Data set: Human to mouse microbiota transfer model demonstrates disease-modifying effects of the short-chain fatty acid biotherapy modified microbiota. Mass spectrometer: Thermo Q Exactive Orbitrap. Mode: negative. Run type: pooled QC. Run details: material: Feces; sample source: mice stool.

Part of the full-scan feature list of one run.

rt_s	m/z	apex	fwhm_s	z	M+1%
521	287.0928	1.2e6	16	-	-
521	156.0775	1.1e6	13	-	-
521	288.0815	4.1e5	57	-	-
521	340.1398	3.2e5	38	-	-
521	231.0984	3.0e5	33	-	-
521	301.0561	3.0e5	13	-	-
521	202.1084	1.8e6	45	-	-
521	134.0472	1.0e6	18	-	-
521	221.0932	9.3e5	24	-	-
521	132.0666	7.4e5	17	-	-
521	401.1084	6.9e5	27	-	-
521	198.0408	6.0e5	36	-	-
521	215.0669	5.4e5	52	-	-
521	237.0412	3.1e5	15	-	-
521	307.1032	3.0e5	15	-	-
522	191.0019	1.5e6	14	-	-
522	219.0877	5.3e5	34	-	-
522	157.0870	4.7e5	49	-	-
522	273.1342	3.4e5	105	-	-
523	244.1300	2.2e6	45	-	-
523	132.0124	3.6e5	6	-	-
523	249.0616	3.5e5	15	-	-
523	339.1199	3.4e5	18	-	-
523	212.1038	3.3e5	23	-	-
523	303.1446	2.8e5	7	-	-
524	218.0128	4.5e5	15	-	-
524	204.0336	4.5e5	34	-	-
524	140.0352	2.9e5	35	-	-
525	213.0407	7.8e5	25	-	-
525	157.0506	6.8e5	22	-	-
525	162.0772	5.6e5	14	-	-
525	296.0774	4.7e5	23	-	-
525	282.1462	3.2e5	6	-	-
525	240.0990	2.9e5	24	-	-
525	283.0473	2.7e5	19	-	-
525	171.0777	2.7e5	19	-	-
526	315.0659	1.0e6	17	-	-
526	182.0822	6.5e5	16	-	-
526	149.0719	6.1e5	21	-	-
526	251.1034	4.8e5	40	-	-
526	180.0416	3.0e5	7	-	-
527	298.0928	1.1e6	17	-	-
527	397.1625	3.0e5	15	-	-
527	227.1038	2.7e5	18	-	-
528	198.0771	2.0e6	64	-	-
528	154.0226	1.0e6	14	-	-
528	274.1412	5.6e5	65	-	-
528	328.0708	3.9e5	11	-	-
528	227.0232	3.1e5	19	-	-
528	273.1099	2.9e5	25	-	-
528	372.1292	2.6e5	9	-	-
529	206.0461	2.1e6	15	1	16
529	215.1288	6.4e5	12	-	-
529	108.0453	4.7e5	20	-	-
529	329.1354	3.8e5	49	-	-
529	739.4968	3.1e5	16	-	-
529	290.1251	2.7e5	5	-	-
530	99.0450	8.4e5	25	-	-
530	162.0560	8.0e5	29	-	-
530	408.1150	5.8e5	18	-	-
530	197.0567	4.7e5	52	-	-
530	222.0970	3.8e5	20	-	-
530	85.0294	3.0e5	30	-	-
530	309.1458	2.9e5	35	-	-
530	361.1112	2.7e5	11	-	-
531	113.0243	2.1e6	20	-	-
531	175.0247	1.9e6	15	-	-
531	331.1022	1.3e6	28	-	-
531	181.0177	1.3e6	15	-	-
531	160.0074	9.2e5	16	-	-
531	179.0826	4.6e5	24	-	-
531	203.0926	4.5e5	84	-	-
531	121.0406	3.3e5	15	-	-
531	398.1428	3.0e5	33	-	-
531	413.1569	2.8e5	15	-	-
531	159.0664	2.8e5	15	-	-
531	347.1457	7.7e5	80	-	-
531	205.0176	6.9e5	15	-	-
531	260.0234	4.3e5	17	-	-
531	225.1131	4.2e5	54	-	-
531	335.1370	4.1e5	15	-	-
531	305.1151	3.8e5	14	-	-
531	308.0779	3.7e5	12	-	-
531	331.1506	3.4e5	7	-	-
531	257.0784	2.9e5	10	-	-
531	160.0403	2.8e5	18	-	-
531	220.0284	2.7e5	19	-	-
532	358.1143	5.7e5	28	-	-
532	857.1765	3.9e5	19	1	64
532	302.1245	3.1e5	24	-	-
532	209.0456	3.0e5	18	-	-
532	317.0336	2.9e5	15	-	-
532	202.0439	2.9e5	12	-	-
533	212.0564	2.5e6	18	1	12
533	202.0291	9.7e5	14	-	-
533	165.0305	8.6e5	15	-	-
533	170.0822	5.0e5	32	-	-
533	119.0501	4.0e5	20	-	-
533	182.9968	3.8e5	11	-	-
533	213.1243	3.0e5	31	-	-
